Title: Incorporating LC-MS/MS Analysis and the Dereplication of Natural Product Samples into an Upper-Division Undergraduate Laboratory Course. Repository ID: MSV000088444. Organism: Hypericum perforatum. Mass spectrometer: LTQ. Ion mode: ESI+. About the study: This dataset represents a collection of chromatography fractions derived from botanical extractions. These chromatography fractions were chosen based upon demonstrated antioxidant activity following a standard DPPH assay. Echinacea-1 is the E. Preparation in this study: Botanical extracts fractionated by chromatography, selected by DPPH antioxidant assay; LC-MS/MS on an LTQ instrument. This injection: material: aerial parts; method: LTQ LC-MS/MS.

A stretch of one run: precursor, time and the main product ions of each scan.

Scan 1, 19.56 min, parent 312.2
179.1/0.24
185.8/0.30
238.1/0.42
242.4/0.25
250.0/0.32
252.0/0.28
253.1/0.43
254.2/0.29
266.1/0.32
269.9/0.32
271.0/0.35
283.9/0.35
288.3/0.26
294.0/1.00

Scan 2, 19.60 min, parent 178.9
94.9/0.05
105.1/0.03
106.9/0.03
109.0/0.05
118.9/0.07
121.0/0.15
123.0/0.07
132.9/0.11
134.9/0.06
136.9/1.00
137.9/0.15
151.0/0.12
160.9/0.58
179.0/0.03

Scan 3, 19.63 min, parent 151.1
71.0/0.03
80.9/0.13
89.0/0.03
90.9/0.05
93.0/0.08
94.8/0.42
104.9/0.05
106.9/0.35
109.0/0.93
109.8/0.08
123.0/1.00
130.4/0.05
133.0/0.98
150.9/0.17

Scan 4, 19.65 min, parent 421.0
191.1/0.19
247.1/0.15
263.2/0.18
291.0/0.18
333.1/0.44
335.1/0.14
359.3/0.17
361.2/0.36
363.3/0.34
375.3/0.21
377.4/0.21
402.7/1.00
403.3/0.92
421.2/0.25

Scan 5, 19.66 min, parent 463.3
177.0/0.09
287.0/0.01
317.3/0.01
319.3/0.01
347.2/0.01
375.3/0.01
385.3/0.02
399.5/0.08
403.3/0.05
405.2/0.03
409.2/0.02
417.4/0.12
427.5/0.19
445.3/1.00

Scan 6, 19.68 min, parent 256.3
87.8/1.00
101.9/0.76
115.9/0.42
130.0/0.14
137.0/0.31
143.9/0.18
172.0/0.35
195.4/0.17
196.0/0.56
214.3/0.29
215.0/0.15
220.1/0.18
238.1/0.97
256.3/0.36

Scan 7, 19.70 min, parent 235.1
120.9/0.08
123.0/0.11
132.9/0.08
161.0/0.08
175.0/0.30
177.0/0.24
179.0/0.96
189.1/0.37
190.9/0.08
193.0/0.26
193.8/0.14
199.0/0.13
207.0/0.14
217.1/1.00

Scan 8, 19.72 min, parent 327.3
116.8/0.08
177.0/0.09
197.0/0.08
211.1/0.17
233.2/0.09
253.2/0.11
266.2/0.24
269.0/0.11
281.0/0.11
282.3/0.22
285.1/0.08
291.3/0.15
309.1/1.00
327.2/0.11

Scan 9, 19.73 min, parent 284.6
88.0/0.42
101.9/0.67
116.0/0.32
152.9/0.21
223.0/0.23
225.0/0.26
228.2/0.24
238.2/0.26
240.1/0.93
242.4/0.25
243.1/0.29
248.3/0.23
266.2/1.00
267.1/0.60

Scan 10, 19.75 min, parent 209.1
109.0/0.13
121.0/0.10
124.9/0.19
135.0/0.20
137.0/0.09
149.0/0.18
150.9/0.19
153.0/0.58
163.1/0.29
166.9/0.36
167.9/0.17
173.0/0.19
181.0/0.26
191.0/1.00

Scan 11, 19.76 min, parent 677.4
307.5/0.38
379.3/0.35
406.4/0.56
489.5/0.49
547.3/0.38
561.4/0.52
613.6/0.32
617.4/0.72
631.5/0.39
633.5/0.44
641.6/0.32
645.3/0.32
658.8/0.48
659.4/1.00

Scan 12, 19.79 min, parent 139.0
56.9/0.01
68.9/0.05
78.8/0.02
80.9/0.06
83.0/0.02
92.9/0.12
94.9/0.18
96.9/0.50
97.8/0.14
110.9/0.23
118.7/0.02
120.9/1.00
139.0/0.15

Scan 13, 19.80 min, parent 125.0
66.9/0.02
68.8/0.05
78.8/0.03
80.8/0.06
82.9/0.11
96.9/0.52
105.0/0.01
106.9/1.00
116.3/0.02
124.9/0.16

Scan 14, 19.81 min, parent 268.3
80.9/0.65
94.9/0.79
96.9/0.32
108.9/0.81
110.9/0.19
123.1/0.89
137.1/0.26
151.2/0.26
208.1/0.18
210.2/0.28
211.0/0.68
226.9/0.30
250.1/1.00
268.3/0.82

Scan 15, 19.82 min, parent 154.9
85.0/0.03
92.8/0.03
94.9/0.19
97.0/0.07
98.9/0.05
108.9/0.65
111.0/0.10
112.9/0.20
113.8/1.00
118.9/0.04
122.9/0.06
125.9/0.04
127.0/0.11
136.9/0.99

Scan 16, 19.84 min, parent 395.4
144.9/0.72
146.9/0.42
159.1/0.96
173.1/0.37
187.0/0.55
199.1/0.42
201.1/0.43
213.1/0.62
227.1/0.57
241.1/0.71
255.2/1.00
283.3/0.42
297.2/0.65
377.3/0.73

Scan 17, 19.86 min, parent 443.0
229.1/0.17
239.1/0.29
253.2/0.25
255.2/0.23
283.2/0.34
311.2/0.26
369.3/0.32
382.1/0.37
383.2/0.19
385.2/0.21
407.4/0.14
413.2/0.24
424.3/0.28
425.4/1.00

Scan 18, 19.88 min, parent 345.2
271.3/0.02
283.1/0.05
284.2/0.61
286.6/0.03
287.2/0.02
299.0/0.02
300.0/0.02
301.1/0.06
309.0/0.04
313.2/0.02
317.2/0.05
327.2/0.19
330.2/0.02
345.0/1.00

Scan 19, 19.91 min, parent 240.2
81.0/0.24
82.9/0.17
94.9/0.80
96.9/0.10
102.1/0.15
109.0/1.00
123.0/0.18
165.1/0.10
183.0/0.99
198.0/0.10
198.9/0.13
204.0/0.12
222.1/0.34
240.2/0.66

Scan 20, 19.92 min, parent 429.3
193.1/0.04
257.1/0.04
271.2/0.06
285.3/0.05
295.3/0.04
299.1/0.04
313.2/0.04
317.3/0.04
333.2/0.05
369.4/0.09
383.4/0.07
385.3/0.63
393.4/0.44
411.3/1.00

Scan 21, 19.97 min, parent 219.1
120.9/0.06
134.9/0.11
145.0/0.05
149.0/0.10
159.0/0.10
161.0/0.18
163.0/0.07
173.0/0.09
175.1/0.10
177.0/0.24
191.1/0.17
201.1/0.79
203.0/1.00
219.1/0.05

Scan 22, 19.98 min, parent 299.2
98.9/0.25
200.1/0.20
201.2/0.19
225.0/0.31
238.2/0.20
239.1/0.19
241.2/0.15
253.0/0.18
254.2/0.30
257.1/0.15
263.0/0.18
268.2/0.83
281.0/1.00
282.2/0.28

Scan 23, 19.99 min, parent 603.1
250.4/0.26
352.4/0.13
413.1/0.22
428.2/0.13
431.4/0.19
460.6/0.13
473.3/0.21
543.4/0.15
558.2/0.21
559.3/0.24
566.1/0.14
567.3/0.32
584.2/1.00
585.3/0.96

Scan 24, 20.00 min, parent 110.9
54.9/0.03
66.9/0.02
68.9/0.27
80.8/0.01
82.9/0.17
90.2/1.00
91.0/0.03
92.9/0.19
99.3/0.14
110.8/0.21

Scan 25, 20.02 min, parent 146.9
72.9/0.02
80.9/0.01
90.8/0.04
92.8/0.01
104.9/0.21
105.8/1.00
107.1/0.01
118.9/0.67
128.9/0.07
130.8/0.01
131.9/0.02
147.1/0.11

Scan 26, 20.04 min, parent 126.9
56.8/0.06
66.7/0.02
70.6/0.01
80.9/0.06
82.8/0.04
84.8/0.12
94.8/0.01
98.9/0.17
108.9/1.00
127.0/0.01

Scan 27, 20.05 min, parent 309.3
123.0/0.09
221.0/0.06
225.1/0.07
233.2/0.10
235.1/0.09
237.0/0.07
249.0/0.17
251.1/0.26
253.2/0.07
263.1/0.15
268.1/0.07
273.2/0.18
281.1/0.08
291.1/1.00

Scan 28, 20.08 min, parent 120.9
66.7/0.01
78.8/0.17
90.8/0.03
92.9/1.00
99.9/0.01
104.9/0.43
121.0/0.41

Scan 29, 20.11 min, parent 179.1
80.9/0.02
94.9/0.08
107.0/0.04
108.9/0.07
118.9/0.05
121.0/0.20
122.9/0.12
132.8/0.08
135.0/0.06
136.9/1.00
137.8/0.19
151.0/0.17
161.1/0.71
179.2/0.03

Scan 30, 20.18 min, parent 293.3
155.0/0.12
162.9/0.08
205.1/0.10
223.1/0.32
229.1/0.09
233.1/0.10
234.1/0.14
234.9/0.16
239.1/0.11
247.1/0.09
251.1/0.07
257.1/0.18
264.9/0.07
275.2/1.00

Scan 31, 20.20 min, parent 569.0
337.3/0.11
363.4/0.12
379.4/0.10
384.9/0.10
437.1/0.11
439.2/0.15
451.1/0.11
481.3/0.22
497.2/0.10
508.6/0.11
509.5/0.12
532.4/0.13
550.3/1.00
551.2/0.29

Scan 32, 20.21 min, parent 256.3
87.9/0.74
96.8/0.14
101.9/1.00
116.0/0.27
129.9/0.17
136.9/0.43
158.1/0.18
172.2/0.26
196.1/0.24
200.3/0.16
214.1/0.16
215.0/0.19
238.1/0.99
256.2/0.30

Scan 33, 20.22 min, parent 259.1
159.1/0.04
175.0/0.04
198.1/0.04
201.1/0.07
213.0/0.04
216.0/0.07
217.1/0.15
229.0/0.53
231.1/0.09
238.3/0.04
241.1/0.23
243.9/0.52
245.1/0.07
259.0/1.00

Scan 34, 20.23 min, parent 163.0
68.9/0.05
80.9/0.05
92.8/0.08
94.9/0.07
104.9/0.14
106.8/0.44
116.9/0.04
119.0/0.07
120.9/0.81
121.7/0.09
134.3/0.05
135.0/0.52
145.0/1.00
163.0/0.12

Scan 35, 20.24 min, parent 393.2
157.0/0.55
171.1/0.46
211.0/0.41
239.0/0.37
253.2/0.69
267.2/0.29
281.3/0.47
295.2/0.58
305.1/0.27
327.4/0.27
333.2/0.29
335.2/0.63
347.2/0.29
375.3/1.00

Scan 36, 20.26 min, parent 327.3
132.9/0.13
201.1/0.12
215.0/0.12
239.0/0.17
253.2/0.30
266.2/0.38
267.2/0.26
268.9/0.29
280.6/0.12
281.3/0.55
282.3/0.27
283.2/0.14
291.3/0.17
309.2/1.00

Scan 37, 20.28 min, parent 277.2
138.9/0.12
160.8/0.06
181.0/0.05
185.3/0.06
189.1/0.09
201.1/0.05
217.1/0.10
219.0/0.29
221.0/0.12
231.2/0.05
235.1/1.00
241.2/0.08
249.0/0.06
259.1/0.55

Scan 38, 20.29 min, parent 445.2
177.1/1.00
179.0/0.10
333.1/0.09
341.0/0.09
361.4/0.14
375.3/0.13
381.5/0.09
385.4/0.09
391.2/0.11
399.3/0.22
403.4/0.43
409.5/0.25
417.4/0.11
427.3/0.96

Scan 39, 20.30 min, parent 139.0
56.7/0.02
66.8/0.02
68.8/0.05
78.8/0.04
80.9/0.12
82.9/0.06
93.0/0.12
94.8/0.20
96.8/0.48
97.8/0.13
110.9/0.25
117.8/0.02
120.9/1.00
138.9/0.19

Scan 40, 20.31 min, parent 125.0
55.0/0.01
56.9/0.01
67.0/0.02
68.9/0.07
78.8/0.02
80.9/0.08
82.9/0.11
94.9/0.01
96.9/0.62
103.9/0.01
106.9/1.00
110.0/0.01
125.0/0.15

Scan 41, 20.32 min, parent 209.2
125.0/0.24
134.9/0.34
149.0/0.34
151.0/0.38
153.0/0.55
163.0/0.24
167.0/0.36
167.9/0.32
173.1/0.18
181.1/0.20
190.9/1.00
193.1/0.84
194.1/0.13
209.2/0.18

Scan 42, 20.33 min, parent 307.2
123.1/0.11
137.0/0.06
178.9/0.13
193.1/0.06
209.0/0.08
221.3/0.06
237.1/0.06
247.1/0.22
249.1/0.25
253.3/0.07
261.1/0.07
271.2/0.11
279.2/0.10
289.1/1.00

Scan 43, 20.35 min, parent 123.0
56.9/0.07
66.8/0.12
78.9/0.01
80.9/0.85
94.9/0.41
105.0/0.01
122.9/1.00

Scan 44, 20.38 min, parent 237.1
108.9/0.13
122.8/0.12
161.1/0.08
162.9/0.09
175.0/0.10
177.0/0.24
179.1/0.26
181.0/0.11
191.0/0.24
195.1/0.14
196.0/0.11
201.1/0.20
209.0/0.38
219.0/1.00

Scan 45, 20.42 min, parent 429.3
193.0/0.05
221.2/0.04
229.2/0.05
253.2/0.04
271.2/0.07
295.2/0.04
317.3/0.04
333.3/0.06
341.1/0.05
369.3/0.09
383.4/0.09
385.3/0.60
393.4/0.42
411.3/1.00

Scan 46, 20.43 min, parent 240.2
80.9/0.19
82.9/0.18
84.9/0.10
94.9/0.75
98.8/0.10
108.9/0.76
122.9/0.13
165.0/0.18
183.0/1.00
184.0/0.07
198.9/0.24
212.2/0.13
222.0/0.40
240.2/0.71

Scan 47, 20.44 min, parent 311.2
122.9/0.01
135.2/0.02
149.0/0.02
223.1/0.01
229.3/0.01
236.9/0.48
253.2/0.04
255.0/0.41
265.2/0.04
268.3/0.02
269.3/0.02
275.2/0.04
293.1/1.00
293.9/0.01

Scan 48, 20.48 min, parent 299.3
98.9/0.30
189.2/0.10
190.2/0.12
238.1/0.23
239.1/0.13
241.0/0.19
253.1/0.25
254.2/0.20
257.1/0.14
263.2/0.25
268.3/0.75
271.3/0.26
281.2/1.00
282.1/0.25

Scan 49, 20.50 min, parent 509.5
263.1/0.14
293.1/0.13
369.4/0.16
407.4/0.13
421.4/0.31
431.4/0.15
435.3/0.23
445.1/0.18
447.2/0.17
449.3/0.52
451.3/0.36
463.1/0.20
473.3/0.22
491.3/1.00

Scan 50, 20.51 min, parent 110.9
54.9/0.02
56.7/0.01
66.9/0.01
68.9/0.20
82.1/0.01
82.9/0.10
90.3/1.00
92.9/0.13
99.3/0.11
110.9/0.15

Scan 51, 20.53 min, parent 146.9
77.1/0.01
90.9/0.04
101.1/0.01
104.9/0.22
105.8/1.00
109.0/0.01
111.0/0.02
119.0/0.58
125.9/0.01
128.4/0.03
129.1/0.04
129.9/0.02
146.9/0.21

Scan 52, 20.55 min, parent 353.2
159.1/0.11
165.0/0.08
171.0/0.11
199.2/0.13
208.9/0.09
239.2/0.10
241.1/0.09
265.2/0.19
279.2/0.08
293.2/0.22
295.1/0.16
307.2/0.13
317.2/0.18
335.1/1.00

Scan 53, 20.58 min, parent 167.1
70.9/0.02
80.7/0.02
93.0/0.04
94.7/0.10
97.0/0.05
106.9/0.21
109.0/0.29
110.9/0.21
121.0/0.28
123.0/0.31
124.9/0.33
126.0/0.16
138.9/0.40
148.9/1.00

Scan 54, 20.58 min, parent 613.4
353.1/0.24
367.3/0.23
383.2/0.24
407.3/0.25
427.4/0.23
481.3/0.31
483.0/0.33
511.4/0.18
525.6/0.23
539.4/0.29
581.2/0.25
594.8/0.22
595.4/1.00
613.4/0.37

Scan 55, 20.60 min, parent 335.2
122.9/0.10
179.0/0.08
189.2/0.09
217.0/0.10
225.0/0.09
261.0/0.11
274.2/0.11
275.1/0.17
276.3/0.15
277.2/0.37
289.2/0.13
299.1/0.09
317.2/1.00
335.2/0.09

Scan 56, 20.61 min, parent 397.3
145.0/0.14
147.1/0.10
158.8/0.12
174.1/0.09
235.2/0.09
241.2/0.10
255.2/0.09
256.3/0.18
267.0/0.18
283.2/0.11
323.2/0.09
337.2/0.10
379.4/1.00
397.4/0.09

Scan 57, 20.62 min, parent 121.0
78.9/0.11
92.9/1.00
102.7/0.01
104.9/0.22
105.8/0.01
121.0/0.37

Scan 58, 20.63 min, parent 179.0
94.9/0.09
104.9/0.04
106.9/0.04
108.9/0.10
118.9/0.08
121.0/0.30
122.9/0.18
133.0/0.12
135.0/0.04
136.9/1.00
137.8/0.27
151.0/0.17
161.0/0.75
179.1/0.04

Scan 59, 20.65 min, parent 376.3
126.0/0.01
209.0/0.19
210.1/0.05
218.1/0.01
219.0/0.04
275.2/0.08
292.2/0.12
293.1/0.58
302.1/1.00
358.3/0.17
376.4/0.01

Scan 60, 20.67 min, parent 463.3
176.9/0.10
307.3/0.01
361.2/0.01
375.4/0.02
385.4/0.02
389.3/0.01
399.4/0.11
403.5/0.06
409.4/0.02
417.4/0.09
427.4/0.19
435.4/0.02
445.4/1.00

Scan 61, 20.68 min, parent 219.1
106.9/0.20
123.0/0.08
134.9/0.09
145.0/0.13
149.0/0.12
159.0/0.24
161.0/0.27
163.0/0.15
173.0/0.11
175.1/0.20
177.0/0.42
191.0/0.17
201.0/1.00
203.1/0.89

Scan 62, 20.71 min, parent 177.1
93.0/0.05
95.0/0.07
98.8/0.07
106.9/0.16
109.0/0.03
116.9/0.03
119.0/0.14
120.9/0.36
130.9/0.12
133.1/0.07
134.9/0.47
149.0/0.38
159.0/1.00
177.1/0.07

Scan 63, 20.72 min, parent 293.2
122.9/0.07
164.9/0.12
173.1/0.10
177.0/0.08
193.1/0.07
205.0/0.13
209.1/0.08
233.1/0.11
234.9/0.43
247.1/0.14
251.1/0.08
257.2/0.20
265.1/0.09
275.2/1.00

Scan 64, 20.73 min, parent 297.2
131.9/0.13
177.3/0.01
178.0/0.03
223.0/0.01
225.1/0.07
251.0/1.00
253.2/0.03
261.1/0.01
269.0/0.35
279.2/0.11

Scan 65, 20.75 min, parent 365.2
219.0/0.04
221.3/0.06
251.0/0.07
265.1/0.05
277.0/0.21
293.1/0.28
303.2/0.10
305.2/0.11
307.0/0.27
319.2/0.40
321.2/0.09
329.3/0.07
337.1/0.32
347.2/1.00

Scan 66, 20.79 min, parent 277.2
122.9/0.06
134.9/0.10
149.0/0.07
159.0/0.06
162.9/0.05
189.0/0.07
202.9/0.06
218.9/0.16
221.0/0.06
231.1/0.10
235.1/1.00
236.1/0.12
241.0/0.13
259.1/0.37

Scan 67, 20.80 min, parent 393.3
157.1/0.55
159.0/0.39
185.1/0.35
211.1/0.29
225.1/0.32
239.2/0.48
253.2/0.53
281.1/0.42
295.2/0.53
305.2/0.32
309.3/0.36
333.2/0.36
335.2/0.69
375.3/1.00

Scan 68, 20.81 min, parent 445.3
177.0/1.00
178.9/0.15
289.2/0.09
319.3/0.10
347.2/0.11
357.3/0.09
361.2/0.11
375.4/0.19
389.3/0.14
399.3/0.24
403.4/0.54
409.2/0.13
417.4/0.14
427.4/0.73

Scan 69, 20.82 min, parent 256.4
87.8/0.36
101.9/0.41
115.9/0.20
136.9/0.12
158.2/0.12
172.1/0.07
185.9/0.16
195.7/0.11
200.1/0.09
210.1/0.08
214.1/0.11
215.0/0.07
238.1/1.00
256.2/0.17

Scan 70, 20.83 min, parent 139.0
56.7/0.01
68.8/0.04
78.9/0.03
80.9/0.05
82.8/0.03
92.9/0.13
94.9/0.12
96.8/0.56
97.9/0.14
107.0/0.01
109.0/0.02
110.9/0.18
121.0/1.00
139.0/0.12

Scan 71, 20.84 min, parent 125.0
56.8/0.01
68.9/0.06
79.1/0.02
80.8/0.10
82.9/0.12
84.9/0.02
95.0/0.01
96.9/0.67
107.0/1.00
125.0/0.19

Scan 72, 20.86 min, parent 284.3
87.9/0.14
102.0/0.16
107.1/0.08
116.0/0.05
120.1/0.04
144.0/0.07
158.1/0.05
172.1/0.07
200.1/0.05
228.1/0.05
243.3/0.05
266.1/0.33
267.3/0.09
284.4/1.00

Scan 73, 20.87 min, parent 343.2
239.3/0.04
240.1/0.08
255.1/0.05
264.3/0.02
265.2/0.02
269.1/0.06
279.3/0.02
282.2/1.00
283.2/0.03
285.0/0.05
297.1/0.50
307.2/0.02
325.2/0.19
343.2/0.04

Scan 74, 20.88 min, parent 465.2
178.0/0.05
223.2/0.06
339.3/0.05
349.3/0.05
351.2/0.06
365.3/0.08
391.2/0.05
401.4/0.05
403.3/0.09
405.4/0.15
407.3/0.13
419.4/0.18
429.4/0.15
447.4/1.00

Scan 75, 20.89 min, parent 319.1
186.8/0.27
187.8/0.21
247.9/0.05
255.0/1.00
257.2/0.17
259.1/0.06
261.2/0.36
273.1/0.06
282.4/0.06
283.2/0.07
291.1/0.06
300.3/0.11
301.1/0.40
319.1/0.05

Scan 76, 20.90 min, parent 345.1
255.2/0.02
256.1/0.02
257.1/0.02
282.3/0.01
283.2/0.04
284.2/0.13
299.1/0.02
301.2/0.04
301.9/0.01
317.2/0.02
326.6/0.01
327.2/0.06
328.2/0.01
345.1/1.00

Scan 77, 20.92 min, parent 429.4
193.1/0.04
253.2/0.03
271.2/0.06
295.3/0.04
299.3/0.04
301.2/0.03
315.2/0.03
317.4/0.04
369.4/0.08
383.4/0.09
385.4/0.50
393.4/0.34
399.3/0.04
411.3/1.00

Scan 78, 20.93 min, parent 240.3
80.9/0.16
82.8/0.17
84.9/0.08
94.9/0.74
108.9/0.98
122.9/0.12
124.1/0.08
165.0/0.10
182.9/1.00
183.9/0.07
199.0/0.14
212.2/0.08
222.1/0.29
240.2/0.77

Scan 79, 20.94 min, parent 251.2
109.1/0.11
123.0/0.17
131.9/0.32
151.1/0.10
175.0/0.14
176.9/0.12
191.1/0.17
193.0/0.40
195.1/0.09
205.0/0.24
209.1/0.19
215.1/0.31
222.9/0.10
233.1/1.00

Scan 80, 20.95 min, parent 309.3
123.0/0.12
178.9/0.09
199.1/0.07
221.1/0.10
237.1/0.13
239.1/0.08
249.0/0.15
251.1/0.31
253.0/0.07
263.1/0.09
267.2/0.09
273.0/0.14
281.1/0.07
291.2/1.00

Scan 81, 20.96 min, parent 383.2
122.8/0.17
137.1/0.14
160.9/0.33
174.9/0.18
187.0/0.23
201.2/0.18
243.1/0.42
257.1/0.18
271.3/0.21
275.2/0.17
325.4/0.16
337.3/0.19
347.2/0.31
365.3/1.00

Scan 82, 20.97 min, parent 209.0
107.0/0.12
109.0/0.09
122.8/0.12
135.0/0.18
136.9/0.10
149.0/0.20
151.0/0.21
153.0/0.12
163.0/0.24
167.0/0.24
167.9/0.31
181.0/0.23
190.9/1.00
193.1/0.27

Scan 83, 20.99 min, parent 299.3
99.0/0.32
183.2/0.20
215.1/0.15
225.2/0.15
238.1/0.43
241.0/0.18
253.2/0.25
254.2/0.36
257.1/0.14
263.0/0.16
268.2/0.89
271.2/0.82
281.2/1.00
282.2/0.30

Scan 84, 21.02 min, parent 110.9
54.8/0.02
67.1/0.01
68.8/0.14
82.9/0.12
90.3/1.00
92.9/0.11
99.4/0.17
111.0/0.16

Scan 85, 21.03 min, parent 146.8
90.9/0.03
104.9/0.26
105.7/1.00
106.9/0.01
117.1/0.01
118.1/0.01
118.9/0.47
128.3/0.06
129.0/0.22
131.0/0.02
147.0/0.08

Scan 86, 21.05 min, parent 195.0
108.9/0.16
110.9/0.10
121.0/0.11
124.9/0.15
134.9/0.28
137.0/0.25
138.8/0.27
149.0/0.59
151.0/0.16
153.0/0.33
153.9/0.07
159.1/0.11
167.0/0.38
177.0/1.00

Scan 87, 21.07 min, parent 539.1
253.2/0.18
294.5/0.21
341.2/0.18
367.5/0.20
423.5/0.23
448.9/0.19
451.4/0.17
465.4/0.23
479.5/0.27
480.5/0.35
481.4/0.34
493.4/0.19
520.2/0.65
521.4/1.00

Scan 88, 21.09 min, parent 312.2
198.5/0.19
223.0/0.17
224.0/0.20
238.2/0.27
252.1/0.14
252.9/0.34
254.3/0.16
256.2/0.27
266.1/0.35
270.0/0.32
271.1/0.34
280.1/0.29
294.1/1.00
295.2/0.33

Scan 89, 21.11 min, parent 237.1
108.9/0.10
123.0/0.12
148.9/0.07
161.1/0.10
163.0/0.11
175.0/0.08
177.2/0.19
178.9/0.20
181.0/0.06
191.0/0.15
194.9/0.11
196.0/0.15
201.0/0.21
219.1/1.00

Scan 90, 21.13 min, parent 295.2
177.2/0.06
193.1/0.08
195.0/0.08
202.9/0.09
207.2/0.09
221.0/1.00
225.1/0.06
235.1/0.08
237.2/0.21
238.9/0.55
249.1/0.16
259.2/0.10
267.0/0.08
277.1/0.81

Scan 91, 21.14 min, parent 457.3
137.1/0.33
181.0/0.14
193.0/0.14
253.0/0.26
267.2/0.31
325.2/0.26
327.3/0.26
369.2/0.33
399.4/0.24
421.3/0.17
427.4/0.13
439.3/1.00
445.4/0.15
446.2/0.22
